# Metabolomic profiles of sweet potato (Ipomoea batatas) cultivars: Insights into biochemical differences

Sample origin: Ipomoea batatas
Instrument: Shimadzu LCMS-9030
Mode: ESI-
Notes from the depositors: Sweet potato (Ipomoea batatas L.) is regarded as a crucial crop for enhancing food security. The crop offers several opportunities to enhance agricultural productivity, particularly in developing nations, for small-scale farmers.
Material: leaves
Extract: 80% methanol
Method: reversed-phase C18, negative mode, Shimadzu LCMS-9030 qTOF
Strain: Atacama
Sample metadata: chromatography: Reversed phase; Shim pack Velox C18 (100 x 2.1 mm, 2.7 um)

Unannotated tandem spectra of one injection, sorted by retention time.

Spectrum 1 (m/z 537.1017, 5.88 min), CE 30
ProductMz, INTENSITY
375.072, 1.00

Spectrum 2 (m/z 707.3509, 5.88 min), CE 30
ProductMz, INTENSITY
397.133, 1.00
263.202, 0.45
305.090, 0.31
402.859, 0.11

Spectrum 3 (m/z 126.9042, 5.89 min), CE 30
ProductMz, INTENSITY
126.904, 1.00

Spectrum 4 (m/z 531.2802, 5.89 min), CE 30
ProductMz, INTENSITY
249.186, 1.00

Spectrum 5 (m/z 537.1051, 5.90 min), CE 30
ProductMz, INTENSITY
375.068, 1.00

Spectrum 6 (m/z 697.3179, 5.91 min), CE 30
ProductMz, INTENSITY
340.541, 1.00
598.121, 0.63

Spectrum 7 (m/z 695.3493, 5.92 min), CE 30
ProductMz, INTENSITY
397.136, 1.00
251.201, 0.51
415.148, 0.42
149.011, 0.16

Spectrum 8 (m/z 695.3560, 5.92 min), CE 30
ProductMz, INTENSITY
397.138, 1.00
456.916, 0.17

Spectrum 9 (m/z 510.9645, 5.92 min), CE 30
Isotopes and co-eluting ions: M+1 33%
ProductMz, INTENSITY
431.006, 1.00
313.038, 0.23

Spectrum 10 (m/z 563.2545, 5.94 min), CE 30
ProductMz, INTENSITY
563.254, 1.00

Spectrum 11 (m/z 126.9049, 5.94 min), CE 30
ProductMz, INTENSITY
126.904, 1.00

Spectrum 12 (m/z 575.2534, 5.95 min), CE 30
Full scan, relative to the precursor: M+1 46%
ProductMz, INTENSITY
575.255, 1.00
225.007, 0.33

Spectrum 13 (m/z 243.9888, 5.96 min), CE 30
ProductMz, INTENSITY
191.071, 1.00
226.028, 0.44

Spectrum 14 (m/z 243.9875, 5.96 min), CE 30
ProductMz, INTENSITY
128.440, 1.00

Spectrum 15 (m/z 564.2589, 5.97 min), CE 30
ProductMz, INTENSITY
564.254, 1.00

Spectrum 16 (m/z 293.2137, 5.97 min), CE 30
ProductMz, INTENSITY
221.155, 1.00

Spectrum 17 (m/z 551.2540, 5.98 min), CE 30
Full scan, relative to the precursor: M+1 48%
ProductMz, INTENSITY
551.256, 1.00

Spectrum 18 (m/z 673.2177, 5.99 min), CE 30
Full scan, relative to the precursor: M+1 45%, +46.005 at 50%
ProductMz, INTENSITY
673.217, 1.00
641.186, 0.45
428.745, 0.15

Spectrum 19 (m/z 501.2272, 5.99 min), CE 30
ProductMz, INTENSITY
174.017, 1.00

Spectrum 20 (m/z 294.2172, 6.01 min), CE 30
ProductMz, INTENSITY
192.118, 1.00

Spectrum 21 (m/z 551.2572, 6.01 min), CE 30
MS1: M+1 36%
ProductMz, INTENSITY
551.254, 1.00
225.010, 0.15
164.987, 0.13

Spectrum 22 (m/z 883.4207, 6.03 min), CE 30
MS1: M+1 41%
ProductMz, INTENSITY
559.188, 1.00
837.415, 0.41
577.199, 0.38

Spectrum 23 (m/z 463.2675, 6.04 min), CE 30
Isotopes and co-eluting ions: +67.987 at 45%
ProductMz, INTENSITY
463.271, 1.00
431.241, 0.64
161.025, 0.51
134.038, 0.40
135.044, 0.40
179.034, 0.34
287.225, 0.12

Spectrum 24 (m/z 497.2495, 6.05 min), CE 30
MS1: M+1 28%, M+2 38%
ProductMz, INTENSITY
461.256, 1.00
269.210, 0.70
135.046, 0.49
261.736, 0.38
429.231, 0.32

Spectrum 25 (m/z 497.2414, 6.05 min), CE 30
ProductMz, INTENSITY
461.257, 1.00
269.214, 0.61

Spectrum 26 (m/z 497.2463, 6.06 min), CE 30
ProductMz, INTENSITY
269.213, 1.00
461.256, 0.50
225.221, 0.23
179.035, 0.20
314.039, 0.20
175.042, 0.10

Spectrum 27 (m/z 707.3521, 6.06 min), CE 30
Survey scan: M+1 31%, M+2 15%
ProductMz, INTENSITY
397.135, 1.00
415.148, 0.66
263.202, 0.43

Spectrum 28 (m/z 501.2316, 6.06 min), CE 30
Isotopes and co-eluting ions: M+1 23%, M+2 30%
ProductMz, INTENSITY
463.271, 1.00
465.271, 0.36

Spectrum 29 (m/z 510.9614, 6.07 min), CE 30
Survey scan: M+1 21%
ProductMz, INTENSITY
431.005, 1.00
313.036, 0.42

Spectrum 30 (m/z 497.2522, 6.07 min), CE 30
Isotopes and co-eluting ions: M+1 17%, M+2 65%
ProductMz, INTENSITY
269.215, 1.00
461.252, 0.51
225.221, 0.25
416.997, 0.22

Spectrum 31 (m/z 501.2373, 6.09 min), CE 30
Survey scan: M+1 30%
ProductMz, INTENSITY
463.270, 1.00
431.243, 0.23
179.041, 0.18

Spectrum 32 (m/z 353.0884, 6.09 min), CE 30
ProductMz, INTENSITY
191.056, 1.00

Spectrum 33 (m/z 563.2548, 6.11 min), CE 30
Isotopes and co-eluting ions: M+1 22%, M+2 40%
ProductMz, INTENSITY
563.252, 1.00
405.732, 0.20
225.007, 0.17

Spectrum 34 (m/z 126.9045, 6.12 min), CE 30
ProductMz, INTENSITY
126.904, 1.00

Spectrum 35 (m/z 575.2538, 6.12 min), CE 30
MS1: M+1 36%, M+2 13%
ProductMz, INTENSITY
575.254, 1.00
293.213, 0.20
225.006, 0.15
152.985, 0.05
540.386, 0.02

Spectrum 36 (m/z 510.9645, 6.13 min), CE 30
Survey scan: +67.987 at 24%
ProductMz, INTENSITY
431.006, 1.00
313.038, 0.28

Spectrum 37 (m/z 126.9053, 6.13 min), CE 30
ProductMz, INTENSITY
126.903, 1.00

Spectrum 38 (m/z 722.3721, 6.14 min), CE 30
ProductMz, INTENSITY
235.080, 1.00

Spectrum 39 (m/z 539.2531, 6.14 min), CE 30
ProductMz, INTENSITY
539.254, 1.00
225.006, 0.41

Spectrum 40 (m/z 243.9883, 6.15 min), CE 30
ProductMz, INTENSITY
242.020, 1.00

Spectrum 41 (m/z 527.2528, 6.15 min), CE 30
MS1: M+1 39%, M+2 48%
ProductMz, INTENSITY
527.254, 1.00

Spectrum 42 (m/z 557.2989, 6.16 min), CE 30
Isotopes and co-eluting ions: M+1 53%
ProductMz, INTENSITY
275.203, 1.00

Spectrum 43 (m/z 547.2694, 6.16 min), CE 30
ProductMz, INTENSITY
237.233, 1.00

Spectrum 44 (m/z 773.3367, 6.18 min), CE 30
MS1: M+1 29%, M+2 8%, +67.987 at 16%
ProductMz, INTENSITY
170.962, 1.00

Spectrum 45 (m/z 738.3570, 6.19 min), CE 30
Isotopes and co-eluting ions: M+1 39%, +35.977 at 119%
ProductMz, INTENSITY
334.816, 1.00

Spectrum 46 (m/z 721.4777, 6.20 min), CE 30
ProductMz, INTENSITY
397.136, 1.00
277.217, 0.61
415.147, 0.42
235.082, 0.13
179.056, 0.06
161.045, 0.05
125.024, 0.05
101.024, 0.05
119.035, 0.05
305.088, 0.04
143.035, 0.04
287.077, 0.04
113.024, 0.04
253.093, 0.03

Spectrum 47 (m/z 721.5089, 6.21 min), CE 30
ProductMz, INTENSITY
397.136, 1.00
277.217, 0.58
415.146, 0.42
235.082, 0.13
179.056, 0.05
101.024, 0.05
125.024, 0.05
161.045, 0.05
119.035, 0.05
113.024, 0.04
143.034, 0.04
287.077, 0.04
305.088, 0.04
253.093, 0.03

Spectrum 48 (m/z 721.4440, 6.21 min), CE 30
ProductMz, INTENSITY
397.136, 1.00
277.218, 0.61
415.146, 0.41
235.083, 0.13
179.056, 0.06
101.024, 0.05
119.035, 0.05
161.045, 0.05
125.024, 0.05
305.088, 0.04
143.035, 0.04
113.024, 0.04
287.078, 0.04
253.093, 0.03

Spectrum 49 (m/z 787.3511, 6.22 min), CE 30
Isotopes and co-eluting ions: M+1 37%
ProductMz, INTENSITY
110.985, 1.00
110.975, 0.62

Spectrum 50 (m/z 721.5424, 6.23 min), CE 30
ProductMz, INTENSITY
397.136, 1.00
277.218, 0.61
415.146, 0.40
235.082, 0.13
179.056, 0.06
101.024, 0.05
161.045, 0.05
125.024, 0.05
119.035, 0.05
143.035, 0.05
305.088, 0.04
113.024, 0.04
287.077, 0.04
253.093, 0.03

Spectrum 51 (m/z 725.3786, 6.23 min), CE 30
ProductMz, INTENSITY
278.221, 1.00
400.143, 0.94
399.142, 0.55
417.150, 0.44
401.144, 0.37
398.143, 0.35
279.220, 0.32
277.216, 0.24
418.157, 0.23
125.022, 0.11

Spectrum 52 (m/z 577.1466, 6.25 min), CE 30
ProductMz, INTENSITY
225.007, 1.00
164.986, 0.26
299.044, 0.22
277.217, 0.13
152.986, 0.12
206.997, 0.11
243.018, 0.11
148.991, 0.08
125.024, 0.07
182.997, 0.05
122.975, 0.04
134.975, 0.03

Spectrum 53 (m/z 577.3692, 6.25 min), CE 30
ProductMz, INTENSITY
225.008, 1.00
164.986, 0.25
299.044, 0.21
277.217, 0.12
152.986, 0.12
243.018, 0.10
206.997, 0.09
148.991, 0.08
125.024, 0.07
182.997, 0.06
122.975, 0.04
134.976, 0.04

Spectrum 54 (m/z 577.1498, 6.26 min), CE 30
ProductMz, INTENSITY
225.008, 1.00
164.986, 0.25
299.044, 0.21
277.218, 0.12
152.986, 0.11
206.997, 0.10
243.018, 0.10
148.991, 0.07
125.024, 0.07
182.997, 0.05
122.975, 0.04
134.976, 0.03

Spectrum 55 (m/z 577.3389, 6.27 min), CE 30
ProductMz, INTENSITY
225.007, 1.00
164.986, 0.26
299.044, 0.24
277.217, 0.13
152.986, 0.12
243.018, 0.11
206.997, 0.11
148.991, 0.08
125.024, 0.06
182.997, 0.05
122.975, 0.05
134.975, 0.04
577.339, 0.03

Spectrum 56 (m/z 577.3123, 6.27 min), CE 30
ProductMz, INTENSITY
225.007, 1.00
164.986, 0.27
299.044, 0.21
277.217, 0.13
152.986, 0.13
206.997, 0.11
243.018, 0.10
148.991, 0.09
125.024, 0.08
182.997, 0.06
122.976, 0.04
134.975, 0.04

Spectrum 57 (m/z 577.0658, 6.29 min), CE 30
ProductMz, INTENSITY
225.008, 1.00
164.986, 0.25
299.044, 0.21
277.217, 0.13
152.986, 0.13
206.997, 0.11
243.018, 0.10
148.991, 0.08
125.024, 0.07
182.997, 0.05
122.975, 0.04
134.975, 0.04
101.024, 0.02

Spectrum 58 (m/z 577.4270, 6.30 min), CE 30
ProductMz, INTENSITY
225.008, 1.00
164.986, 0.25
299.044, 0.23
277.218, 0.13
152.986, 0.13
206.997, 0.12
243.018, 0.10
148.991, 0.08
125.024, 0.08
182.997, 0.05
122.975, 0.04
134.975, 0.04
577.426, 0.02

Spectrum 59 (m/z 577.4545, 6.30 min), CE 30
ProductMz, INTENSITY
225.007, 1.00
164.986, 0.25
299.044, 0.22
277.217, 0.13
152.986, 0.13
206.997, 0.11
243.018, 0.10
148.991, 0.08
125.024, 0.08
182.997, 0.05
134.975, 0.04
122.975, 0.04

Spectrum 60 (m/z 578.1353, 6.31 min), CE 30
ProductMz, INTENSITY
225.008, 1.00
226.010, 0.32
164.986, 0.27
299.044, 0.20
578.138, 0.16
152.986, 0.14
206.997, 0.12
278.221, 0.12
300.048, 0.11
243.019, 0.09
277.217, 0.07
148.991, 0.07
125.024, 0.07
165.989, 0.07
